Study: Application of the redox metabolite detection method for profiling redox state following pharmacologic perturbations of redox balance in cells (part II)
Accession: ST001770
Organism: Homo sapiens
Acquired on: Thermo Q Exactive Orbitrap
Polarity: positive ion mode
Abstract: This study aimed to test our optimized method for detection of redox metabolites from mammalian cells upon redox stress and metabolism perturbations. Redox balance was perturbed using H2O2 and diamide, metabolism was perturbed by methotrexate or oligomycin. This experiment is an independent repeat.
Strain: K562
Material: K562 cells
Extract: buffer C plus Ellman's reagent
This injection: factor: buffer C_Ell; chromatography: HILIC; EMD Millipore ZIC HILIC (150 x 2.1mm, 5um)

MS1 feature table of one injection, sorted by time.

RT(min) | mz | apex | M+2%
5.35 | 509.217 | 1.2e5 | -
5.35 | 173.128 | 1.1e5 | -
5.35 | 94.065 | 1.1e5 | -
5.35 | 178.107 | 1.1e5 | -
5.35 | 235.080 | 1.0e5 | -
5.35 | 922.622 | 9.8e4 | -
5.35 | 784.582 | 8.0e4 | -
5.35 | 538.163 | 8.0e4 | -
5.35 | 84.508 | 7.7e4 | -
5.35 | 115.075 | 6.6e4 | -
5.38 | 92.110 | 6.9e5 | -
5.38 | 133.099 | 6.5e5 | -
5.38 | 111.055 | 6.0e5 | -
5.38 | 186.076 | 5.1e5 | -
5.38 | 86.099 | 3.9e5 | -
5.38 | 734.568 | 3.5e5 | -
5.38 | 166.053 | 3.1e5 | -
5.38 | 129.066 | 3.1e5 | -
5.38 | 356.279 | 3.0e5 | -
5.38 | 554.334 | 2.4e5 | -
5.38 | 163.133 | 2.2e5 | -
5.38 | 243.170 | 2.1e5 | -
5.38 | 323.030 | 2.1e5 | -
5.38 | 161.096 | 2.0e5 | -
5.38 | 560.045 | 1.9e5 | -
5.38 | 293.020 | 1.8e5 | -
5.38 | 517.421 | 1.5e5 | -
5.38 | 86.075 | 1.4e5 | -
5.38 | 759.570 | 1.4e5 | -
5.38 | 772.969 | 1.3e5 | -
5.38 | 814.630 | 1.3e5 | -
5.38 | 464.373 | 1.2e5 | -
5.38 | 138.122 | 1.2e5 | -
5.38 | 300.201 | 1.1e5 | -
5.38 | 193.134 | 1.1e5 | -
5.38 | 195.101 | 1.1e5 | -
5.38 | 444.331 | 1.1e5 | -
5.38 | 184.073 | 9.7e4 | -
5.38 | 813.682 | 8.9e4 | -
5.38 | 75.031 | 8.3e4 | -
5.38 | 219.195 | 8.2e4 | -
5.38 | 151.112 | 6.6e4 | -
5.42 | 370.233 | 1.1e6 | -
5.42 | 630.048 | 1.1e6 | -
5.42 | 221.092 | 7.5e5 | -
5.42 | 804.942 | 5.7e5 | 19
5.42 | 331.001 | 4.5e5 | -
5.42 | 187.108 | 3.3e5 | -
5.42 | 313.143 | 3.3e5 | -
5.42 | 132.119 | 2.5e5 | -
5.42 | 138.116 | 2.0e5 | -
5.42 | 747.607 | 1.7e5 | -
5.42 | 462.146 | 1.5e5 | -
5.42 | 237.196 | 1.5e5 | -
5.42 | 252.102 | 1.5e5 | -
5.42 | 720.588 | 1.4e5 | -
5.42 | 444.269 | 1.4e5 | -
5.42 | 342.169 | 1.4e5 | -
5.42 | 839.913 | 1.3e5 | -
5.42 | 360.362 | 1.3e5 | -
5.42 | 853.890 | 1.2e5 | -
5.42 | 367.005 | 1.2e5 | -
5.42 | 488.358 | 1.2e5 | -
5.42 | 358.197 | 1.2e5 | -
5.42 | 139.050 | 1.1e5 | -
5.42 | 251.185 | 1.1e5 | -
5.42 | 236.124 | 1.0e5 | -
5.42 | 859.897 | 1.0e5 | -
5.42 | 172.169 | 9.9e4 | -
5.42 | 532.439 | 9.1e4 | -
5.42 | 426.304 | 8.9e4 | -
5.42 | 141.139 | 8.4e4 | -
5.42 | 272.041 | 8.1e4 | -
5.42 | 746.569 | 7.8e4 | -
5.42 | 782.567 | 7.6e4 | -
5.42 | 168.065 | 6.2e4 | -
5.42 | 350.326 | 5.5e4 | -
5.42 | 456.917 | 5.2e4 | -
5.45 | 259.103 | 8.3e5 | -
5.45 | 132.108 | 6.7e5 | -
5.45 | 86.099 | 2.4e5 | -
5.45 | 269.124 | 1.8e5 | -
5.45 | 205.119 | 1.6e5 | -
5.45 | 330.008 | 1.3e5 | -
5.45 | 227.175 | 1.2e5 | -
5.45 | 205.086 | 1.2e5 | -
5.45 | 158.096 | 1.1e5 | -
5.45 | 86.101 | 1.1e5 | -
5.45 | 325.143 | 1.1e5 | -
5.45 | 150.055 | 7.1e4 | -
5.45 | 174.127 | 6.6e4 | -
5.49 | 195.123 | 4.4e5 | -
5.49 | 121.072 | 2.2e5 | -
5.49 | 204.044 | 1.8e5 | -
5.49 | 438.378 | 1.1e5 | -
5.53 | 155.081 | 4.0e5 | -
5.53 | 204.106 | 1.9e5 | -
5.53 | 320.133 | 1.1e5 | -
5.53 | 436.341 | 8.5e4 | -
5.53 | 205.104 | 8.4e4 | -
5.53 | 344.227 | 5.9e4 | -
5.56 | 173.092 | 7.1e5 | -
5.56 | 229.101 | 1.4e5 | -
5.56 | 836.585 | 1.3e5 | -
5.56 | 415.211 | 7.4e4 | -
5.60 | 284.196 | 9.5e5 | -
5.60 | 339.263 | 8.3e5 | -
5.60 | 85.028 | 4.5e5 | -
5.60 | 76.076 | 4.2e5 | -
5.60 | 216.098 | 3.0e5 | -
5.60 | 428.275 | 2.4e5 | -
5.60 | 189.087 | 2.2e5 | -
5.60 | 448.363 | 1.8e5 | -
5.60 | 244.190 | 1.7e5 | -
5.60 | 100.112 | 1.7e5 | -
5.60 | 442.037 | 1.6e5 | -
5.60 | 227.086 | 1.5e5 | -
5.60 | 374.062 | 1.4e5 | -
5.60 | 102.091 | 1.3e5 | -
5.60 | 125.071 | 1.2e5 | -
5.60 | 399.250 | 1.2e5 | -
5.60 | 850.565 | 8.9e4 | -
5.60 | 460.269 | 8.0e4 | -
5.60 | 285.180 | 7.3e4 | -
5.60 | 100.076 | 6.9e4 | -
5.60 | 198.113 | 4.9e4 | -
5.63 | 204.113 | 9.7e5 | -
5.63 | 202.119 | 3.9e5 | -
5.63 | 266.088 | 3.5e5 | -
5.63 | 204.110 | 2.8e5 | -
5.63 | 113.107 | 2.5e5 | -
5.63 | 212.091 | 9.7e4 | -
5.63 | 177.113 | 9.5e4 | -
5.63 | 235.061 | 6.3e4 | -
5.63 | 192.050 | 5.5e4 | -
5.63 | 213.094 | 5.3e4 | -
5.67 | 145.049 | 5.0e5 | -
5.67 | 163.079 | 4.7e5 | -
5.67 | 116.070 | 3.8e5 | -
5.67 | 300.120 | 3.2e5 | -
5.67 | 284.098 | 3.1e5 | -
5.67 | 279.158 | 2.2e5 | -
5.67 | 86.092 | 1.4e5 | -
5.67 | 620.435 | 1.3e5 | -
5.67 | 826.923 | 1.3e5 | -
5.67 | 372.065 | 1.1e5 | -
5.67 | 123.040 | 7.7e4 | -
5.67 | 149.059 | 6.6e4 | -
5.67 | 250.188 | 5.5e4 | -
5.70 | 160.097 | 2.8e5 | -
5.70 | 251.000 | 2.2e5 | -
5.70 | 177.058 | 1.9e5 | -
5.70 | 298.096 | 1.6e5 | -
5.70 | 84.044 | 1.6e5 | -
5.70 | 358.233 | 1.2e5 | -
5.70 | 735.571 | 1.1e5 | -
5.70 | 350.182 | 1.1e5 | -
5.70 | 720.588 | 1.1e5 | -
5.70 | 610.183 | 9.6e4 | -
5.70 | 746.569 | 9.2e4 | -
5.70 | 84.081 | 9.0e4 | -
5.70 | 560.045 | 9.0e4 | -
5.70 | 128.071 | 7.8e4 | -
5.70 | 526.431 | 7.8e4 | -
5.70 | 90.091 | 7.8e4 | -
5.70 | 718.572 | 7.7e4 | -
5.70 | 235.080 | 7.4e4 | -
5.74 | 132.108 | 1.1e6 | -
5.74 | 228.097 | 1.0e6 | -
5.74 | 194.084 | 7.9e5 | -
5.74 | 112.050 | 7.3e5 | -
5.74 | 115.075 | 2.0e5 | -
5.74 | 231.097 | 1.8e5 | -
5.74 | 652.030 | 1.6e5 | -
5.74 | 252.997 | 1.4e5 | -
5.74 | 159.117 | 1.2e5 | -
5.74 | 744.588 | 1.1e5 | -
5.74 | 184.058 | 1.1e5 | -
5.74 | 514.312 | 1.1e5 | -
5.74 | 106.086 | 1.0e5 | -
5.74 | 482.405 | 8.1e4 | -
5.74 | 80.049 | 6.6e4 | -
5.78 | 92.110 | 7.7e5 | -
5.78 | 133.099 | 5.1e5 | -
5.78 | 86.099 | 4.7e5 | -
5.78 | 425.300 | 3.7e5 | -
5.78 | 408.971 | 3.2e5 | -
5.78 | 858.895 | 2.8e5 | -
5.78 | 158.154 | 2.4e5 | -
5.78 | 171.138 | 2.1e5 | -
5.78 | 371.236 | 1.9e5 | -
5.78 | 441.945 | 1.6e5 | -
5.78 | 151.096 | 1.5e5 | -
5.78 | 86.075 | 1.4e5 | -
5.78 | 203.081 | 1.3e5 | -
5.78 | 216.066 | 1.2e5 | -
5.78 | 337.111 | 1.1e5 | -
5.78 | 201.087 | 1.0e5 | -
5.78 | 601.333 | 9.7e4 | -
5.78 | 193.154 | 9.4e4 | -
5.78 | 84.509 | 8.2e4 | -
5.78 | 86.088 | 7.4e4 | -
5.78 | 84.508 | 7.0e4 | -
5.78 | 193.133 | 6.2e4 | -
5.81 | 132.107 | 1.1e6 | -
5.81 | 132.108 | 9.7e5 | -
5.81 | 87.093 | 2.5e5 | -
5.81 | 432.237 | 2.3e5 | -
5.81 | 342.169 | 1.8e5 | -
5.81 | 176.092 | 1.6e5 | -
5.81 | 329.142 | 1.5e5 | -
5.81 | 312.111 | 1.1e5 | -
5.81 | 116.107 | 9.3e4 | -
5.81 | 187.071 | 7.6e4 | -
5.85 | 440.943 | 1.0e6 | -
5.85 | 134.106 | 7.6e5 | -
5.85 | 176.066 | 5.7e5 | -
5.85 | 176.139 | 3.3e5 | -
5.85 | 288.191 | 3.2e5 | -
5.85 | 321.201 | 3.0e5 | -
5.85 | 257.147 | 2.9e5 | -
5.85 | 132.141 | 2.3e5 | -
5.85 | 416.260 | 2.1e5 | -
5.85 | 131.162 | 2.1e5 | -
5.85 | 366.186 | 1.7e5 | -
5.85 | 252.101 | 1.6e5 | -
5.85 | 257.074 | 1.3e5 | -
5.85 | 269.088 | 1.3e5 | -
5.85 | 138.116 | 1.3e5 | -
5.85 | 630.953 | 1.2e5 | -
5.85 | 132.084 | 1.1e5 | -
5.85 | 179.106 | 1.1e5 | -
5.85 | 86.117 | 1.0e5 | -
5.88 | 119.083 | 9.2e5 | -
5.88 | 137.046 | 4.5e5 | -
5.88 | 263.076 | 1.8e5 | -
5.88 | 554.334 | 1.4e5 | -
5.88 | 83.060 | 1.0e5 | -
5.88 | 97.991 | 9.8e4 | -
5.92 | 118.052 | 4.9e5 | -
5.92 | 118.079 | 3.8e5 | -
5.92 | 75.100 | 3.4e5 | -
5.92 | 118.094 | 2.4e5 | -
5.92 | 219.174 | 1.8e5 | -
5.92 | 291.069 | 1.2e5 | -
5.92 | 118.099 | 1.2e5 | -
5.92 | 462.146 | 1.2e5 | -
5.92 | 172.152 | 9.2e4 | -
5.92 | 447.346 | 8.4e4 | -
5.96 | 118.091 | 1.0e6 | 28
5.96 | 118.092 | 5.2e5 | -
5.96 | 258.108 | 3.6e5 | -
5.96 | 330.008 | 1.2e5 | -
5.96 | 146.081 | 1.0e5 | -
5.96 | 86.060 | 8.9e4 | -
5.96 | 652.935 | 8.8e4 | -
5.96 | 90.091 | 7.5e4 | -
5.99 | 174.124 | 6.3e5 | -
5.99 | 126.066 | 2.2e5 | -
5.99 | 836.585 | 1.3e5 | -
5.99 | 464.373 | 1.1e5 | -
5.99 | 358.233 | 1.0e5 | -
5.99 | 850.564 | 9.1e4 | -
5.99 | 560.470 | 9.0e4 | -
5.99 | 198.087 | 7.9e4 | -
5.99 | 193.133 | 7.7e4 | -
6.03 | 205.086 | 2.1e5 | -
6.03 | 290.123 | 1.2e5 | -
6.03 | 684.201 | 5.7e4 | -
6.06 | 158.081 | 6.4e5 | -
6.06 | 171.028 | 3.6e5 | -
6.06 | 194.022 | 2.9e5 | -
6.06 | 150.064 | 2.5e5 | -
6.06 | 488.358 | 9.3e4 | -
6.06 | 150.009 | 9.2e4 | -
6.06 | 185.165 | 8.9e4 | -
6.06 | 570.455 | 5.5e4 | -
6.06 | 632.969 | 5.5e4 | -
6.10 | 118.065 | 5.6e5 | -
6.10 | 90.066 | 3.8e5 | -
6.10 | 337.161 | 3.3e5 | -
6.10 | 287.118 | 2.7e5 | -
6.10 | 87.026 | 2.3e5 | -
6.10 | 645.032 | 2.3e5 | -
6.10 | 188.061 | 2.2e5 | -
6.10 | 156.051 | 2.1e5 | -
6.10 | 206.094 | 2.1e5 | -
6.10 | 205.107 | 1.9e5 | -
6.10 | 158.068 | 1.6e5 | -
6.10 | 448.363 | 1.6e5 | -
6.10 | 162.998 | 1.6e5 | -
6.10 | 374.062 | 1.5e5 | -
6.10 | 178.130 | 1.5e5 | -
6.10 | 130.065 | 1.4e5 | -
6.10 | 105.037 | 1.4e5 | -
6.10 | 373.143 | 1.3e5 | -
6.10 | 147.063 | 1.3e5 | -
6.10 | 198.104 | 1.3e5 | -
6.10 | 134.031 | 1.1e5 | -
6.10 | 360.362 | 9.5e4 | -
6.10 | 115.054 | 8.0e4 | -
6.10 | 193.143 | 7.9e4 | -
6.10 | 105.000 | 7.2e4 | -
6.10 | 116.107 | 6.9e4 | -
6.10 | 214.099 | 6.7e4 | -
6.10 | 265.179 | 6.0e4 | -
6.14 | 159.092 | 9.8e5 | -
6.14 | 138.048 | 9.1e5 | -
6.14 | 160.108 | 6.7e5 | -
6.14 | 144.081 | 5.6e5 | -
6.14 | 249.060 | 5.5e5 | -
6.14 | 151.058 | 4.0e5 | -
6.14 | 132.081 | 3.5e5 | -
6.14 | 170.060 | 2.5e5 | -
6.14 | 420.223 | 1.8e5 | -
6.14 | 151.055 | 1.7e5 | -
6.14 | 238.116 | 1.6e5 | -
6.14 | 119.085 | 1.5e5 | -
6.14 | 109.063 | 1.4e5 | -
6.14 | 117.057 | 1.3e5 | -
6.14 | 155.068 | 1.3e5 | -
6.14 | 383.399 | 1.3e5 | -
6.14 | 85.028 | 1.3e5 | -
6.14 | 136.021 | 1.2e5 | -
6.14 | 251.185 | 1.2e5 | -
6.14 | 189.067 | 1.1e5 | -
6.14 | 388.189 | 1.1e5 | -
6.14 | 667.013 | 1.0e5 | -
6.14 | 166.107 | 1.0e5 | -
6.14 | 74.024 | 8.7e4 | -
6.14 | 416.184 | 8.2e4 | -
6.14 | 98.984 | 7.0e4 | -
6.14 | 167.154 | 5.9e4 | -
6.14 | 432.387 | 5.2e4 | -
6.17 | 243.053 | 1.1e6 | -
6.17 | 146.060 | 1.1e6 | -
6.17 | 168.077 | 3.3e5 | -
6.17 | 431.168 | 2.4e5 | -
6.17 | 299.118 | 2.3e5 | -
6.17 | 215.131 | 1.5e5 | -
6.17 | 340.267 | 1.4e5 | -
6.17 | 509.217 | 1.3e5 | -
6.17 | 147.168 | 1.2e5 | -
6.17 | 174.998 | 1.2e5 | -
6.17 | 143.073 | 1.1e5 | -
6.17 | 747.607 | 1.0e5 | -
6.17 | 203.139 | 1.0e5 | -
6.17 | 444.331 | 9.8e4 | -
6.17 | 436.341 | 9.7e4 | -
6.17 | 385.255 | 9.5e4 | -
6.17 | 163.075 | 9.0e4 | -
6.17 | 364.136 | 7.2e4 | -
6.17 | 115.021 | 7.2e4 | -
6.17 | 446.347 | 7.2e4 | -
6.17 | 447.346 | 6.3e4 | -
6.17 | 142.086 | 5.8e4 | -
6.21 | 193.095 | 2.2e5 | -
6.21 | 190.077 | 1.8e5 | -
6.21 | 234.982 | 1.4e5 | -
6.21 | 532.384 | 1.0e5 | -
6.21 | 576.410 | 1.0e5 | -
6.21 | 285.200 | 1.0e5 | -
6.21 | 225.084 | 9.5e4 | -
6.21 | 537.165 | 8.2e4 | -
6.21 | 208.118 | 7.7e4 | -
6.21 | 188.176 | 7.3e4 | -
6.21 | 674.011 | 6.3e4 | -
6.21 | 101.107 | 5.4e4 | -
6.24 | 138.055 | 6.0e5 | -
6.24 | 150.077 | 5.2e5 | -
6.24 | 178.086 | 3.2e5 | -
6.24 | 150.065 | 2.1e5 | -
6.24 | 185.064 | 1.4e5 | -
6.24 | 270.217 | 1.3e5 | -
6.24 | 165.051 | 1.1e5 | -
6.24 | 125.071 | 9.7e4 | -
6.24 | 157.170 | 6.2e4 | -
6.24 | 290.268 | 5.9e4 | -
6.28 | 601.334 | 3.2e5 | -
6.28 | 182.190 | 1.5e5 | -
6.28 | 283.116 | 1.2e5 | -
6.28 | 159.065 | 9.5e4 | -
6.28 | 569.985 | 9.4e4 | -
6.28 | 170.165 | 7.5e4 | -
6.28 | 711.196 | 5.9e4 | -
6.32 | 257.053 | 4.7e5 | -
6.32 | 184.060 | 4.2e5 | -
6.32 | 264.155 | 4.0e5 | -
6.32 | 202.071 | 2.9e5 | -
6.32 | 174.014 | 2.9e5 | -
6.32 | 198.087 | 2.5e5 | -
6.32 | 201.087 | 1.9e5 | -
6.32 | 199.063 | 1.3e5 | -
6.32 | 677.242 | 1.3e5 | -
6.32 | 186.087 | 1.1e5 | -
6.32 | 325.038 | 1.0e5 | -
6.32 | 112.112 | 8.5e4 | -
6.32 | 415.211 | 7.5e4 | -
6.32 | 181.028 | 6.7e4 | -
6.32 | 173.092 | 6.5e4 | -
